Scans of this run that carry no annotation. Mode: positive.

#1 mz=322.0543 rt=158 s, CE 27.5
201.933 / 100; 322.054 / 86; 185.959 / 54; 174.896 / 28; 303.880 / 5; 190.013 / 4
189.795 / 3; 198.950 / 3; 197.126 / 3; 66.836 / 3; 54.918 / 3

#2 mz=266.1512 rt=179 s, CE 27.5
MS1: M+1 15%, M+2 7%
266.150 / 100; 134.032 / 77; 248.055 / 26; 219.957 / 21; 224.055 / 19; 201.947 / 18
87.969 / 17; 151.943 / 16; 122.071 / 15; 149.126 / 15; 221.147 / 14; 157.168 / 14
114.969 / 14

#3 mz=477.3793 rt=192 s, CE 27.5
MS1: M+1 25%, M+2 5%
102.128 / 100

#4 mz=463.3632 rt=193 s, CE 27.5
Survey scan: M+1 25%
88.112 / 100

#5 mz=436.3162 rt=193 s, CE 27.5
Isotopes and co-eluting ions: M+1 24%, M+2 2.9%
376.259 / 100; 394.272 / 3

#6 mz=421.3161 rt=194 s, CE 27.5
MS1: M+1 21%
376.259 / 100; 394.271 / 3; 171.137 / 2

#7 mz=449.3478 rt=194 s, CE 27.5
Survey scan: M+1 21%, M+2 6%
74.096 / 100; 376.258 / 5

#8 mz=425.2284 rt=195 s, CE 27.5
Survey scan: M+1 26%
382.412 / 100; 89.060 / 93; 163.818 / 87; 81.081 / 72; 63.992 / 71

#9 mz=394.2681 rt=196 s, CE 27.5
377.262 / 100; 376.259 / 4

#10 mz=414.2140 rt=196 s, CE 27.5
414.211 / 100; 85.028 / 2; 169.984 / 2; 209.115 / 2; 247.110 / 2; 334.233 / 2
118.848 / 2; 247.216 / 2; 98.132 / 2; 72.967 / 1

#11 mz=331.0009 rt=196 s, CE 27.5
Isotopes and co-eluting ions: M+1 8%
98.984 / 100; 176.989 / 15; 174.992 / 8; 116.995 / 6; 100.988 / 2

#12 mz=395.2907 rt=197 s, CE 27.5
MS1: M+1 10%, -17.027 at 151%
378.265 / 100; 377.261 / 4

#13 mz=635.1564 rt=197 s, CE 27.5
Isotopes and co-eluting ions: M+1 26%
635.158 / 100; 277.885 / 5; 132.075 / 4; 306.930 / 4; 331.122 / 4; 61.914 / 3
242.859 / 3; 124.842 / 3; 61.953 / 3; 63.032 / 3; 69.974 / 3

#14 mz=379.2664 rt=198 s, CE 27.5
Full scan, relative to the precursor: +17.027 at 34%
379.267 / 100; 305.196 / 3; 54.922 / 3; 255.011 / 2; 276.011 / 2; 94.023 / 2
76.893 / 2; 110.886 / 2

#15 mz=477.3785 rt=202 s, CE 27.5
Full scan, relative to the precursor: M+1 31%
102.128 / 100

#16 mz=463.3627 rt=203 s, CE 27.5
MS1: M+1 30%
88.112 / 100

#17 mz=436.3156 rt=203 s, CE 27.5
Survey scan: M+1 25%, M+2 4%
376.259 / 100; 394.269 / 3

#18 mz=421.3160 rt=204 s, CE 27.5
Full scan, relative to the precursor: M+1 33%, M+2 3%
376.259 / 100; 394.269 / 4

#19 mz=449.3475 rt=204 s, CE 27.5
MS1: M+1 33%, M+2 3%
74.096 / 100; 376.259 / 5

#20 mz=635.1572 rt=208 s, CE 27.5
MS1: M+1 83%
635.159 / 100; 576.145 / 6; 358.981 / 5; 333.851 / 4

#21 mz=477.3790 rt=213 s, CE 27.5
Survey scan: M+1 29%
102.128 / 100

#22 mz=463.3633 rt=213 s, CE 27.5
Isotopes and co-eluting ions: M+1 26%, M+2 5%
88.112 / 100

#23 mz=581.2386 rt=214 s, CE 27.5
581.237 / 100; 386.186 / 9; 521.217 / 8; 553.240 / 6; 343.125 / 5; 358.159 / 5
117.072 / 5; 224.860 / 4; 95.955 / 4; 192.240 / 4; 362.410 / 4; 175.075 / 4
89.022 / 4; 137.925 / 3

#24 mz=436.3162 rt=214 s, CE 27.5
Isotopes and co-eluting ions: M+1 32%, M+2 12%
376.259 / 100; 394.269 / 3

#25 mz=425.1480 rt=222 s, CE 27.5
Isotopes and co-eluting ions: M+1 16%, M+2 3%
425.146 / 100; 89.060 / 13; 133.086 / 12; 382.302 / 11; 136.953 / 9; 76.090 / 9
50.004 / 7; 70.879 / 7

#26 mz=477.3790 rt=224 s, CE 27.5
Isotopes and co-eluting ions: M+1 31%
102.128 / 100

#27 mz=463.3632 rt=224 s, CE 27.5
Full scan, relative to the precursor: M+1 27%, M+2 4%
88.112 / 100

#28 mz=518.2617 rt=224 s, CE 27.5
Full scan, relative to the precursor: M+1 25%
132.077 / 100; 90.055 / 5

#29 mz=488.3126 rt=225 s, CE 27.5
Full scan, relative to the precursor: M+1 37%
102.128 / 100; 60.081 / 2

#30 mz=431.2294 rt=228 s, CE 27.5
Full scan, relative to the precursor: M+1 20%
331.131 / 100; 387.194 / 68; 279.290 / 13; 83.871 / 13

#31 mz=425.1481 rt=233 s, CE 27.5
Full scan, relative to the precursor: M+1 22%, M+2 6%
425.146 / 100; 89.060 / 15; 133.085 / 15; 296.675 / 9; 79.943 / 8

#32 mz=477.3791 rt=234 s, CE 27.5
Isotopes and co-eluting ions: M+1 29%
102.128 / 100

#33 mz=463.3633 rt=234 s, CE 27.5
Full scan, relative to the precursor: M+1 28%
88.112 / 100

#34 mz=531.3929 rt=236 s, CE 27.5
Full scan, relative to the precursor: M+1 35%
102.128 / 100; 60.081 / 2

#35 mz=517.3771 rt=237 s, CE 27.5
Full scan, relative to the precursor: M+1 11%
88.112 / 100

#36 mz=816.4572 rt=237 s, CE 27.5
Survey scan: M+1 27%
430.274 / 100; 372.231 / 14; 134.096 / 5; 412.265 / 4; 269.153 / 3; 603.450 / 3
119.068 / 3; 416.784 / 2; 50.005 / 2

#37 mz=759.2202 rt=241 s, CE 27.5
299.061 / 100; 167.055 / 50; 300.060 / 36; 430.272 / 35; 667.277 / 33; 753.419 / 33
69.033 / 32; 157.979 / 30; 102.124 / 28; 418.315 / 28; 201.153 / 27; 208.240 / 27
80.040 / 22; 51.052 / 21

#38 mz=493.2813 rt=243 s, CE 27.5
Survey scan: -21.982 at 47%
452.255 / 100; 493.282 / 6; 298.780 / 5; 318.942 / 5; 58.951 / 4; 388.454 / 4

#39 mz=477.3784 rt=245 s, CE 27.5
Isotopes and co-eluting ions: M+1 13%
102.128 / 100; 60.081 / 2

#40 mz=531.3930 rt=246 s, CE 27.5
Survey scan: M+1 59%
102.128 / 100; 60.081 / 2

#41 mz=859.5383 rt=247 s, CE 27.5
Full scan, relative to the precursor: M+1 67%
430.273 / 100; 372.231 / 10; 134.096 / 8; 431.275 / 2

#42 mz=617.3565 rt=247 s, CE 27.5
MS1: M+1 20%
430.273 / 100; 372.231 / 9; 309.186 / 3; 134.096 / 3; 188.092 / 2

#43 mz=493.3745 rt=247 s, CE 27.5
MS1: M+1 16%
102.128 / 100; 452.255 / 4

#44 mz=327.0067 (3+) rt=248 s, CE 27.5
98.984 / 100; 174.992 / 48; 251.000 / 11; 116.995 / 3; 220.905 / 2; 970.112 / 2

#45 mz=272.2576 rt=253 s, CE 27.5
254.247 / 100; 255.159 / 15; 272.257 / 7; 195.138 / 7; 254.274 / 3; 224.238 / 2

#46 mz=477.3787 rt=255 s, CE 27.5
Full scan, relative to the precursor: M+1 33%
102.128 / 100

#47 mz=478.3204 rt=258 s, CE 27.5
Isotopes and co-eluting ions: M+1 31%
478.321 / 100; 102.128 / 29; 103.131 / 9; 277.215 / 1; 88.112 / 1; 83.889 / 1
159.837 / 1; 119.150 / 1; 70.051 / 1; 60.027 / 1

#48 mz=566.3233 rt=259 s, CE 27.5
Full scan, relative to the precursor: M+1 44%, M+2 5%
184.073 / 100

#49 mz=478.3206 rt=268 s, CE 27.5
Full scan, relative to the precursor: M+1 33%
478.321 / 100; 102.128 / 9; 103.131 / 2; 194.776 / 1

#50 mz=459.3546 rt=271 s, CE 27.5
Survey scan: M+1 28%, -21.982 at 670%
459.355 / 100; 51.039 / 3; 51.037 / 2; 88.112 / 1; 376.161 / 1; 247.726 / 1
340.362 / 1; 59.027 / 1

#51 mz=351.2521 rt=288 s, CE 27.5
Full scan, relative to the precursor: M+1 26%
310.235 / 100; 151.111 / 4; 277.216 / 3

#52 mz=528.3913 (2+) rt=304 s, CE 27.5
133.086 / 100; 59.049 / 40; 89.060 / 33; 117.091 / 27; 191.127 / 24; 845.882 / 6
869.490 / 6; 162.308 / 6; 640.011 / 5; 508.388 / 5; 376.780 / 5; 277.942 / 5
91.603 / 5; 285.378 / 5

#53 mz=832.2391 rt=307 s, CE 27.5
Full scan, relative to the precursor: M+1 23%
355.068 / 100; 184.073 / 60; 299.061 / 58; 239.096 / 51; 91.057 / 46; 167.055 / 27
104.107 / 24; 663.833 / 19; 417.276 / 18; 426.791 / 17; 726.580 / 16; 225.042 / 15
225.021 / 14; 224.173 / 13

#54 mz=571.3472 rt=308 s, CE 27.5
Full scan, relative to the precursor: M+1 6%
184.073 / 100; 185.077 / 49; 186.077 / 48; 86.096 / 8; 187.081 / 7; 387.288 / 6
89.060 / 4

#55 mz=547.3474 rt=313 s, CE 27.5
184.073 / 100; 186.077 / 53; 185.077 / 51; 187.081 / 10; 407.254 / 6; 164.008 / 5
120.966 / 5; 385.273 / 5; 505.231 / 4; 86.096 / 4; 87.100 / 3; 104.107 / 2

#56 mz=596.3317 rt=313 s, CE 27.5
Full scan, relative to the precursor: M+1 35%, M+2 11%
184.073 / 100; 86.096 / 4

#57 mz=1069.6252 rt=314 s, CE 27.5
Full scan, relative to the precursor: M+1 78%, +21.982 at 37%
184.073 / 100; 544.336 / 4

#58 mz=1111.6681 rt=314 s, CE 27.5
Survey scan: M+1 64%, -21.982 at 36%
184.073 / 100; 104.107 / 17; 568.337 / 7; 86.096 / 4; 550.328 / 2; 146.981 / 2

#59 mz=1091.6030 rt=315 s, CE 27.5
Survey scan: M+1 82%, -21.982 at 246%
507.248 / 100; 146.982 / 68; 566.320 / 39; 86.096 / 23; 383.255 / 22; 184.073 / 20
361.273 / 9; 104.107 / 3; 185.077 / 3; 507.323 / 3; 508.248 / 2

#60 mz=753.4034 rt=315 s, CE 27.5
507.247 / 100; 146.981 / 73; 566.321 / 40; 383.254 / 27; 86.096 / 24; 361.272 / 5
104.107 / 5; 184.073 / 3; 687.169 / 3; 345.004 / 3; 162.881 / 2

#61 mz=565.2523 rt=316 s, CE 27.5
146.982 / 100; 504.190 / 48; 507.246 / 46; 179.982 / 42; 86.096 / 25; 383.254 / 23
522.200 / 11; 361.273 / 7; 89.059 / 4; 136.941 / 4; 467.290 / 4; 368.196 / 4
104.108 / 3; 292.698 / 3

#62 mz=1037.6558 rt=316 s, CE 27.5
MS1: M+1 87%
184.073 / 100; 104.107 / 21; 494.322 / 15; 544.341 / 2

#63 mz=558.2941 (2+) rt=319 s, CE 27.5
162.955 / 100; 499.221 / 67; 86.096 / 43; 558.294 / 24; 133.086 / 10; 337.273 / 7
89.060 / 5; 104.107 / 4; 59.049 / 3; 55.469 / 3

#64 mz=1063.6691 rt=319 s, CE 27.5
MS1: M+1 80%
184.073 / 100; 104.107 / 4; 544.337 / 2; 86.096 / 2; 520.340 / 2

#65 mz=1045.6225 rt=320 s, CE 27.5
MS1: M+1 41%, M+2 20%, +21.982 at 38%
184.073 / 100; 520.338 / 5

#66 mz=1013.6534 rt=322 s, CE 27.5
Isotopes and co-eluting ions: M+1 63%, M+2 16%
184.073 / 100; 104.107 / 22; 494.323 / 12; 520.340 / 6; 86.096 / 3; 476.313 / 3

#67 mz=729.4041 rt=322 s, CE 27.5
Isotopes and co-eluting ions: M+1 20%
483.247 / 100; 146.981 / 87; 542.321 / 47; 337.273 / 28; 86.096 / 22; 359.256 / 10
393.025 / 7; 104.107 / 5; 333.975 / 2; 345.005 / 2

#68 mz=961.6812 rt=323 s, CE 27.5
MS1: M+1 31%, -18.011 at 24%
442.352 / 100; 85.028 / 16; 145.049 / 7; 184.073 / 7; 60.081 / 3; 443.355 / 3

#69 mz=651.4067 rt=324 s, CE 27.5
184.073 / 100; 520.341 / 5

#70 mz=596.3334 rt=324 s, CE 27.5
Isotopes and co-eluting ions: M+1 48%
184.073 / 100; 86.096 / 4; 104.107 / 3

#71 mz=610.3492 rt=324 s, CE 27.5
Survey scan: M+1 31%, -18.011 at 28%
184.073 / 100; 86.096 / 5; 483.247 / 4; 146.982 / 3; 337.273 / 2

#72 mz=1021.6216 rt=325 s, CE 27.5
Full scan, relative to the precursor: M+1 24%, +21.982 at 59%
184.073 / 100; 520.339 / 5; 104.107 / 2

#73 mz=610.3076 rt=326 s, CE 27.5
184.073 / 100; 86.096 / 5

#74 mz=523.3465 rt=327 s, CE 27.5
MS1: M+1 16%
184.073 / 100; 186.077 / 58; 185.077 / 50; 187.081 / 12; 86.096 / 5; 120.966 / 3
164.008 / 2; 104.107 / 2; 383.253 / 2

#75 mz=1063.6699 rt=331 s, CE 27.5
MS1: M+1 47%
184.073 / 100; 104.107 / 24; 544.342 / 4; 146.982 / 4; 520.336 / 3; 692.901 / 3
713.442 / 2; 536.826 / 2; 198.086 / 2; 86.096 / 2; 236.801 / 2; 143.934 / 2
248.785 / 2

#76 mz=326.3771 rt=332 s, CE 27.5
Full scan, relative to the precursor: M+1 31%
326.377 / 100; 98.984 / 31; 294.213 / 8; 174.992 / 7; 128.070 / 1; 116.995 / 1
126.054 / 1; 308.230 / 1

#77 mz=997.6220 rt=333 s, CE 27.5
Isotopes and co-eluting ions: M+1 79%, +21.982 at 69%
184.073 / 100; 104.107 / 61; 520.339 / 45; 502.328 / 10; 86.096 / 4

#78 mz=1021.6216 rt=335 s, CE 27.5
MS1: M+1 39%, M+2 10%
184.073 / 100; 104.107 / 73; 520.339 / 38; 502.328 / 10; 483.247 / 8; 484.251 / 7
543.327 / 6; 485.254 / 5; 544.336 / 5; 86.096 / 3; 105.110 / 2; 87.044 / 2

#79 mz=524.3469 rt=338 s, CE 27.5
481.232 / 100; 120.966 / 20; 463.221 / 20; 164.008 / 17; 339.288 / 17; 383.255 / 16
186.077 / 15; 184.073 / 14; 104.107 / 13; 361.273 / 13; 185.076 / 11; 105.110 / 9
187.081 / 6; 195.003 / 5

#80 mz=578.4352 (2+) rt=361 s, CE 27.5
59.049 / 100; 117.091 / 56; 175.133 / 22; 87.044 / 19; 57.034 / 14; 115.075 / 12
233.174 / 12; 108.085 / 9; 133.086 / 5; 323.258 / 5; 184.073 / 5; 91.808 / 4
164.008 / 4; 102.127 / 4

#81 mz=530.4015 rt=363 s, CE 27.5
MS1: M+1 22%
184.073 / 100; 185.077 / 23; 86.096 / 3

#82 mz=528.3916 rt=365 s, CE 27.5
184.073 / 100; 387.289 / 25; 62.060 / 6; 93.070 / 4; 81.070 / 3; 86.096 / 3
67.054 / 3; 119.085 / 3; 79.054 / 2; 104.107 / 2; 95.085 / 2; 131.086 / 2
133.101 / 2; 356.292 / 2

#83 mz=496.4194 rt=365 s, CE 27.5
184.073 / 100; 104.107 / 9; 86.096 / 3

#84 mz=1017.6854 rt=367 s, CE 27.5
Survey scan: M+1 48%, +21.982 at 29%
184.073 / 100; 104.107 / 21; 496.339 / 12; 522.354 / 4; 478.327 / 3; 86.096 / 3

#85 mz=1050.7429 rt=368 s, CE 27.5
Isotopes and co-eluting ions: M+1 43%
184.073 / 100; 104.107 / 8; 86.096 / 3; 522.356 / 3; 185.077 / 3

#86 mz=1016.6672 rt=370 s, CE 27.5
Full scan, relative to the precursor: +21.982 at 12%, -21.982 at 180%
184.073 / 100; 104.107 / 36; 496.339 / 16; 522.355 / 5; 478.328 / 4; 86.096 / 4
460.251 / 3; 459.247 / 2

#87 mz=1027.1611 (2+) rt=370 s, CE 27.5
104.107 / 100; 518.321 / 50; 459.248 / 46; 184.073 / 28; 544.336 / 18; 485.262 / 16
86.096 / 15; 146.982 / 14; 519.325 / 13; 460.251 / 10; 496.340 / 8; 497.341 / 8
105.110 / 7; 545.338 / 3

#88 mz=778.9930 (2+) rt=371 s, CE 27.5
104.107 / 100; 459.247 / 67; 518.321 / 51; 146.981 / 29; 544.337 / 28; 485.263 / 27
86.096 / 14; 184.073 / 13; 460.250 / 12; 339.288 / 6; 519.327 / 5; 545.339 / 5
486.266 / 4; 51.027 / 3

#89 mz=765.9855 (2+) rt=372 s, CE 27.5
104.107 / 100; 459.247 / 67; 518.321 / 47; 460.251 / 18; 86.096 / 13; 519.325 / 10
146.982 / 5; 105.110 / 5; 313.273 / 3; 51.027 / 3

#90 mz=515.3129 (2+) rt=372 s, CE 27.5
104.107 / 100; 478.327 / 12; 485.775 / 8; 86.096 / 8; 515.312 / 8; 313.272 / 6
105.110 / 4; 449.196 / 3; 240.100 / 3; 486.278 / 3; 479.333 / 3; 478.261 / 2

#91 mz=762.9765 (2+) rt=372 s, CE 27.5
104.107 / 100; 515.312 / 12; 184.073 / 6; 86.097 / 5; 105.110 / 3; 515.811 / 3

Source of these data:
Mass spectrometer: Thermo Q Exactive Orbitrap
Method: positive mode
Run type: pooled QC
Sample: genotype: CHCHD10 S55L Het; material: Heart; treatment: Control Diet
Project: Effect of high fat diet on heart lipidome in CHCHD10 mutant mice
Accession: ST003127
